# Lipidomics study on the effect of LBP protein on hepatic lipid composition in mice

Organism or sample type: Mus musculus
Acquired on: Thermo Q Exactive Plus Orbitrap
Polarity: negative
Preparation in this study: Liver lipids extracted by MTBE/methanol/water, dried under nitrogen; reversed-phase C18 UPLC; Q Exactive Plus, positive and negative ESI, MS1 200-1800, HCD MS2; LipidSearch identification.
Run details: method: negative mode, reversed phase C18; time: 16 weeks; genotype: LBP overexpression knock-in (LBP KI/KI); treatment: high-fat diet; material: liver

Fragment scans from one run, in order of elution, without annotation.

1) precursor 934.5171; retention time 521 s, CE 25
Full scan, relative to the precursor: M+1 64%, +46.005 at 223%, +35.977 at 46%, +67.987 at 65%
126.903	56
128.958	100
141.829	19
168.025	19
255.230	24
283.242	19
292.008	17
294.700	18
327.230	43
449.500	19
538.881	17
562.108	17
747.186	19
790.535	45

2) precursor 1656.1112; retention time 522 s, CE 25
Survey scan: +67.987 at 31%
87.836	4
100.713	4
200.953	3
255.231	47
283.241	32
295.116	3
301.549	10
327.231	89
480.305	13
621.093	3
790.535	100
1156.895	4
1200.894	3
1426.926	4

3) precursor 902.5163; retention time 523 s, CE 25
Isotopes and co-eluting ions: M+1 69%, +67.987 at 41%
78.957	3
79.956	6
96.958	100

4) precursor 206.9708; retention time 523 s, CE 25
118.991	16
161.044	3
162.981	100
206.971	45

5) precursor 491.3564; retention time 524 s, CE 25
83.885	88
128.861	82
379.284	94
439.241	100

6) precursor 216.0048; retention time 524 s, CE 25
144.007	100

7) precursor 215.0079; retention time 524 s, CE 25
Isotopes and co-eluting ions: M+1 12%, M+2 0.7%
214.958	1
215.008	100
215.056	1
215.127	1

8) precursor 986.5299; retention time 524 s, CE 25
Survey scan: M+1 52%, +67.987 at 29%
112.984	100
180.971	8

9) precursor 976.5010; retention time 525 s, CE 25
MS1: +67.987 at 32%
102.955	100
112.984	20
144.894	11
379.207	12
434.898	13
652.846	12
871.816	15
873.401	14

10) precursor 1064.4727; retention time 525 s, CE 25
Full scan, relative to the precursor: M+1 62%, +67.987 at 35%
102.947	26
131.988	7
146.937	81
174.954	11
190.926	100
488.986	8
759.023	8

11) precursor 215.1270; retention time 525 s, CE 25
214.959	1
215.008	100
215.056	1
215.126	1

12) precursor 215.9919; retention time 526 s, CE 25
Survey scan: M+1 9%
144.007	2
215.992	100

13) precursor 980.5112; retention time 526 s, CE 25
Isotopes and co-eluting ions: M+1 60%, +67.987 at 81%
95.101	6
118.964	5
146.959	36
174.954	100
510.045	7

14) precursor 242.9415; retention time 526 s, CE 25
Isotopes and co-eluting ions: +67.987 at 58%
110.023	3
146.959	27
174.954	100

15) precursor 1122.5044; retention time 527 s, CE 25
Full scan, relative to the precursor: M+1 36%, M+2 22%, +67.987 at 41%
112.984	100
180.971	18
217.861	12
248.959	23
300.363	13
424.049	11
961.718	14

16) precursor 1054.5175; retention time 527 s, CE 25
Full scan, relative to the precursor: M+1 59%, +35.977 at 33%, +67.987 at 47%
110.932	5
112.984	100
145.017	5
154.993	6
180.971	9
223.011	5
248.957	6
306.202	5
1025.143	5

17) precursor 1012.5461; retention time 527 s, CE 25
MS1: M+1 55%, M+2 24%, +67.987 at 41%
112.984	100
180.971	7

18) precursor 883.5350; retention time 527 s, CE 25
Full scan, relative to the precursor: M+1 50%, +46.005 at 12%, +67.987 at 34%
112.984	100
180.971	8
599.317	7
687.540	16
883.535	5

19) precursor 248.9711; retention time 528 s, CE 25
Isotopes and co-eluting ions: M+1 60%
112.984	50
180.910	8
248.971	100

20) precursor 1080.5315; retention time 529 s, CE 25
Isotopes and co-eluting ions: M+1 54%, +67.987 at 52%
110.931	6
112.984	100
180.971	12
248.959	5
729.168	5
964.978	6

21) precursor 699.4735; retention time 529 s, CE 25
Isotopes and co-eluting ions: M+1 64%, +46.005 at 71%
77.719	4
90.499	2
115.579	2
210.128	2
218.619	2
235.131	2
301.547	3
699.474	100

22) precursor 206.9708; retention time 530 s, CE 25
118.991	14
161.044	4
162.981	100
206.971	46

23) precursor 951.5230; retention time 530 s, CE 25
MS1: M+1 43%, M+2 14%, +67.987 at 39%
112.984	100
180.971	13
248.960	8

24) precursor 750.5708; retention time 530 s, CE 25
168.041	16
170.046	5
227.200	75
255.231	78
267.231	18
303.231	50
464.277	4
480.306	4
688.544	9
689.546	11
690.547	100

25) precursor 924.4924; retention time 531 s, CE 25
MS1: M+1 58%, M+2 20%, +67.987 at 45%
152.994	18
218.847	3
262.007	5
283.263	31
327.232	8
419.253	31
459.248	4
463.222	6
546.278	29
590.247	8
769.472	15
856.322	5
856.506	100
924.500	21

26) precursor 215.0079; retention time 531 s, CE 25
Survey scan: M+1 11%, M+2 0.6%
215.008	100
215.047	1
215.057	1

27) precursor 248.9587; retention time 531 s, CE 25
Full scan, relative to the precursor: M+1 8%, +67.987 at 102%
112.984	100
180.911	15

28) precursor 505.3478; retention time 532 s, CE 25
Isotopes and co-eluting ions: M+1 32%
78.929	6
79.969	5
82.967	5
110.924	7
137.135	5
144.873	6
151.855	5
213.968	6
334.684	5
337.130	6
416.331	5
459.325	42
505.348	100

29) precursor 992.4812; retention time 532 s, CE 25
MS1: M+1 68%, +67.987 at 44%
152.994	10
283.262	17
419.200	8
419.255	38
546.275	27
769.477	14
817.641	10
856.505	100
924.498	35

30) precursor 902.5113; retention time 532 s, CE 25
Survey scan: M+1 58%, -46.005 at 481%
96.959	29
98.925	12
130.121	13
152.994	18
170.960	15
283.262	43
419.254	24
546.278	38
856.511	100
895.621	14
902.503	66

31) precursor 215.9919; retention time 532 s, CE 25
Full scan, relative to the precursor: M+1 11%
144.007	2
215.991	100

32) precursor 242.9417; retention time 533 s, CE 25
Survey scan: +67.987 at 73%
146.959	28
174.954	100

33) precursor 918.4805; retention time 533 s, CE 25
112.984	100
191.803	7
214.083	8
216.748	8
254.957	24
295.983	31
443.145	8
608.244	15
696.835	9
831.443	21
918.476	82

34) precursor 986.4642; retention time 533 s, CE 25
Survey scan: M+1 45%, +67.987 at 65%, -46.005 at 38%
112.984	36
126.904	12
254.957	18
295.984	18
352.696	10
635.408	11
886.149	10
918.479	100

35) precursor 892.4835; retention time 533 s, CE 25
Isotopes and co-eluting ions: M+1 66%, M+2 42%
110.927	13
227.798	18
227.820	14
283.263	37
327.233	16
388.438	14
419.253	13
501.108	14
531.174	13
546.277	30
590.244	14
619.685	13
815.127	13
856.506	100

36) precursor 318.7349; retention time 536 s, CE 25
126.903	1
174.953	1
212.170	1
318.735	100

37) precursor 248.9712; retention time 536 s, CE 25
112.984	51
180.911	9
248.971	100

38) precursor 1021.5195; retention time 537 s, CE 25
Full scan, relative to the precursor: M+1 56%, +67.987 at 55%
152.994	4
222.998	6
241.010	15
283.262	19
303.230	17
419.256	11
581.305	11
601.271	3
885.544	100

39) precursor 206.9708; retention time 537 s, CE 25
118.991	16
121.027	4
161.044	3
162.981	100
164.894	3
206.971	48

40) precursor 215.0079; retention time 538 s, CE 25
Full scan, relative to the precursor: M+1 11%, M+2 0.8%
214.959	1
214.969	1
215.008	100

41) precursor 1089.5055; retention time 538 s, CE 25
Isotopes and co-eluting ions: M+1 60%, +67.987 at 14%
143.084	6
144.888	8
242.960	8
283.262	14
303.229	15
330.978	21
340.359	8
398.964	15
402.827	9
551.607	8
640.631	7
831.274	11
885.544	100

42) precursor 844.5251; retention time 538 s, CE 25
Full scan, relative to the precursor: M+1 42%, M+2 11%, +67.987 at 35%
77.907	7
78.695	7
100.824	7
112.984	100
128.727	8
230.679	7
254.576	7
266.172	7
301.528	8

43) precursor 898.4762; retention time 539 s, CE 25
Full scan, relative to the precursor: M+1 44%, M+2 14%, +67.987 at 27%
112.983	27
129.093	9
228.960	9
255.230	43
260.069	8
279.225	8
283.241	26
327.231	68
330.887	9
343.829	10
452.273	11
573.082	10
762.505	100
818.461	9

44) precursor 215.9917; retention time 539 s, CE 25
144.007	2
215.991	100

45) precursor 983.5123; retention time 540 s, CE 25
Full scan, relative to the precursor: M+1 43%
89.084	11
96.958	78
241.012	12
303.228	17
465.191	12
581.310	13
758.003	13
885.545	100

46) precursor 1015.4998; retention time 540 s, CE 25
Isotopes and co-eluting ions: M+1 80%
82.043	8
93.005	7
236.946	8
254.957	9
371.003	10
398.997	19
417.009	100
534.039	7
637.262	13
683.270	31
685.731	7
693.211	7
703.236	11
913.702	7

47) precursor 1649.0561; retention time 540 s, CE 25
78.957	4
98.393	4
152.994	6
223.000	4
241.010	18
283.263	19
301.554	5
303.231	21
419.254	11
581.307	11
885.544	100
886.546	9

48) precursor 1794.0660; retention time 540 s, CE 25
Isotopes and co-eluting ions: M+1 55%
87.645	41
127.048	40
168.032	48
227.436	100
301.539	67
303.235	43
348.227	41
379.246	39
568.175	44
589.840	40
725.576	44
885.547	87
947.400	46
1178.982	45

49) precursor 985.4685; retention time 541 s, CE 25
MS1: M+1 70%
96.958	52
112.131	21
129.013	33
216.995	24
312.940	53
653.235	100
673.200	82
685.224	99
886.548	46
985.459	100

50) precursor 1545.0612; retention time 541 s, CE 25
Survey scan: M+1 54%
140.010	5
196.036	4
229.193	5
255.231	64
283.241	37
301.540	5
327.231	100
452.275	16
762.504	82
763.508	3

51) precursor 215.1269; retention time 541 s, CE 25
215.008	100
215.047	1
215.057	1
215.127	1

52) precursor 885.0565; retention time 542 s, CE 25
124.720	50
168.024	68
216.582	51
229.553	100
287.399	54
301.553	85

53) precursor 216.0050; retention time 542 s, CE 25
144.007	100

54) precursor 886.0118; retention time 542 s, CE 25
78.957	12
152.994	25
222.999	21
241.010	87
259.021	7
259.241	7
283.262	95
297.036	14
303.231	100
315.047	6
419.254	46
581.307	39
599.316	11
601.275	8

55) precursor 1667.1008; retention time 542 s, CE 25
78.957	3
98.393	4
152.994	5
222.999	4
241.010	19
283.262	19
303.231	20
419.254	11
581.307	11
885.545	100
886.545	6

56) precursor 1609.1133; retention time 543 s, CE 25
255.231	38
259.241	5
303.231	100
304.235	4
480.307	10
766.535	75
767.538	8

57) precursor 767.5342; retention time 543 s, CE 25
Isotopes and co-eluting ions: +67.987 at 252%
168.042	5
255.231	51
256.234	30
259.241	8
260.244	3
303.231	100
304.234	77
480.308	8
481.311	6
767.537	38

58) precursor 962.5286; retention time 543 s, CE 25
112.984	100
180.971	9
216.165	4
523.531	4
930.869	4

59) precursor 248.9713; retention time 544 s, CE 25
112.984	3
248.971	100

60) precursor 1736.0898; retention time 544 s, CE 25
78.957	3
98.394	4
152.993	4
229.426	3
241.010	16
283.262	17
303.230	18
419.255	10
581.302	9
885.545	100
885.745	3

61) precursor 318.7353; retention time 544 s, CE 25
168.033	2
202.814	2
309.792	2
318.735	100

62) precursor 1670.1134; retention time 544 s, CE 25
78.957	9
152.994	8
241.010	23
283.262	22
284.266	10
303.231	23
304.233	12
419.254	13
420.258	8
581.308	9
582.309	8
885.544	46
886.549	100
887.551	64

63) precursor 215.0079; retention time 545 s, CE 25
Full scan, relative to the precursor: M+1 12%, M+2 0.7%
214.959	1
215.008	100
215.127	1

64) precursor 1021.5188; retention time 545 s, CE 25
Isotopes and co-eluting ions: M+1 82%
223.000	3
241.011	14
283.262	11
303.231	16
419.255	10
581.306	9
801.517	3
885.545	100

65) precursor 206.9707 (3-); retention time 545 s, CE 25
118.991	12
121.028	4
161.044	4
162.981	100
206.971	59

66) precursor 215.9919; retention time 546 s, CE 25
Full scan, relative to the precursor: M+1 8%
144.007	2
215.992	100

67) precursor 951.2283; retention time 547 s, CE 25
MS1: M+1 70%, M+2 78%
91.020	60
149.008	31
165.039	100
223.026	63
255.234	16
322.260	15
366.373	15
904.488	29

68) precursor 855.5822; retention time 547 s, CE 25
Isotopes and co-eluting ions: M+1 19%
168.042	9
281.245	32
282.249	38
283.253	18
303.231	65
304.234	100
304.271	9
305.237	57
306.240	11
392.013	6
603.092	7
794.558	18
795.561	83
795.724	12

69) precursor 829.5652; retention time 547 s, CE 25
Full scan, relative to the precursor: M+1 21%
168.045	13
255.232	31
256.234	38
257.239	19
303.233	69
304.234	100
305.238	60
768.544	28
769.550	73
782.399	13

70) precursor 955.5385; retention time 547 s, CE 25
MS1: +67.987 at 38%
165.039	13
204.803	8
208.046	8
222.139	8
241.010	20
283.262	17
284.266	13
303.231	13
304.232	10
395.714	8
558.064	10
772.691	9
886.547	45
887.550	100

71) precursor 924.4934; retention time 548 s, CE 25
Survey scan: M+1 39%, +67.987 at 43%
112.984	13
207.193	6
281.247	70
283.241	25
298.293	5
327.230	98
419.257	8
478.290	15
523.664	6
788.520	100
856.503	23

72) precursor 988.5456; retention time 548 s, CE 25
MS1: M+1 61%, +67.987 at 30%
112.984	100
144.895	3
180.972	6
505.764	3

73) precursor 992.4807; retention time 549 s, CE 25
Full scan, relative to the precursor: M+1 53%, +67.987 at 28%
95.025	28
100.918	30
112.984	75
123.055	31
151.878	31
168.039	37
228.950	64
327.232	68
379.317	29
453.080	36
788.522	100

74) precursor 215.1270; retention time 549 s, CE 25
214.959	1
215.008	100
215.046	1
215.057	1
215.126	1

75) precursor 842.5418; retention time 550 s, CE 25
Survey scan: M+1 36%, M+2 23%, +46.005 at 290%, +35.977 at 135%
141.852	11
177.955	11
202.913	14
281.246	42
303.230	100
625.171	11
792.545	41

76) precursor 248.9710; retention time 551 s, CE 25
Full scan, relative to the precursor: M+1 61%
94.871	1
112.984	9
180.910	2
248.971	100

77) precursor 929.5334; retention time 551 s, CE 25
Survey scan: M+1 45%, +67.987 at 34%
102.955	9
152.993	6
156.971	3
167.173	4
241.009	12
279.231	12
283.262	12
419.252	11
489.401	3
533.640	4
581.311	8
835.592	4
861.545	100

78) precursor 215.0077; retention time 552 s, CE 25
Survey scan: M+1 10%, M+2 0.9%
214.959	1
215.008	100
215.056	1
215.126	1

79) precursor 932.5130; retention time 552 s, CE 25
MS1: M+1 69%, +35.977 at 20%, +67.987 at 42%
118.965	4
146.959	28
174.954	100

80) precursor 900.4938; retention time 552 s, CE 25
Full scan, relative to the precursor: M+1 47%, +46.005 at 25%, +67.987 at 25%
152.994	15
201.110	12
208.753	10
262.008	13
283.262	20
419.255	25
546.278	31
597.857	14
745.474	15
832.505	100
900.490	23

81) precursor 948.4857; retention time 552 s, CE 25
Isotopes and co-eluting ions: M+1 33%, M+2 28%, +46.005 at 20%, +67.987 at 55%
102.947	40
145.940	8
146.937	100
168.044	6
190.927	45
752.606	6
873.954	6

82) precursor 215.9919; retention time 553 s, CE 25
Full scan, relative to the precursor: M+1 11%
144.007	2
215.992	100

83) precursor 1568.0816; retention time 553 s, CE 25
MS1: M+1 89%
77.325	13
78.957	13
98.266	18
146.118	13
152.994	45
283.261	100
303.230	22
406.781	15
419.254	84
437.265	28
472.692	15
723.494	99
810.519	62
866.068	18

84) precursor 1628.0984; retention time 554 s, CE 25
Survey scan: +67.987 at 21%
75.915	8
83.695	8
94.103	7
110.937	10
112.984	100
127.200	7
159.565	8
194.189	9
212.923	7
279.233	11
397.681	10
742.536	8

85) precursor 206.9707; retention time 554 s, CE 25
118.991	14
121.027	5
162.981	100
206.971	45

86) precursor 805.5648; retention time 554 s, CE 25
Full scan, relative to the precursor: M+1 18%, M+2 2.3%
168.041	4
255.231	30
256.234	30
257.237	13
279.231	75
280.234	100
281.237	50
282.240	12
481.312	4
482.312	5
743.539	8
744.542	20
745.545	65

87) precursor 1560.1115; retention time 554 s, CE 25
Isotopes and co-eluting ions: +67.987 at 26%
82.504	3
168.043	3
255.231	34
279.231	100
480.304	6
742.537	79
802.554	4

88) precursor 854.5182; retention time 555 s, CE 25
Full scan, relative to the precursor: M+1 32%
79.956	5
96.958	100
133.052	3
266.040	3
281.246	10
282.250	10
292.359	3
303.231	24
304.200	4
304.234	21
315.163	4
592.712	3
793.554	10
794.560	5

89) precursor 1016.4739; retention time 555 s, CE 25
102.947	38
110.938	11
142.127	15
146.937	100
190.926	95
197.016	12
230.073	14
243.306	13
336.194	12
532.323	13

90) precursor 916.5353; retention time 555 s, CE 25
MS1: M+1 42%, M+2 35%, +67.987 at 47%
115.919	6
130.982	33
158.977	100
244.924	6
259.314	6
329.994	6
415.931	7

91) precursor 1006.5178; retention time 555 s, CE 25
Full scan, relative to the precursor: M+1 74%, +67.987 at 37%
110.113	3
112.984	100
137.953	4
180.971	8
248.958	8
642.543	4
903.565	4
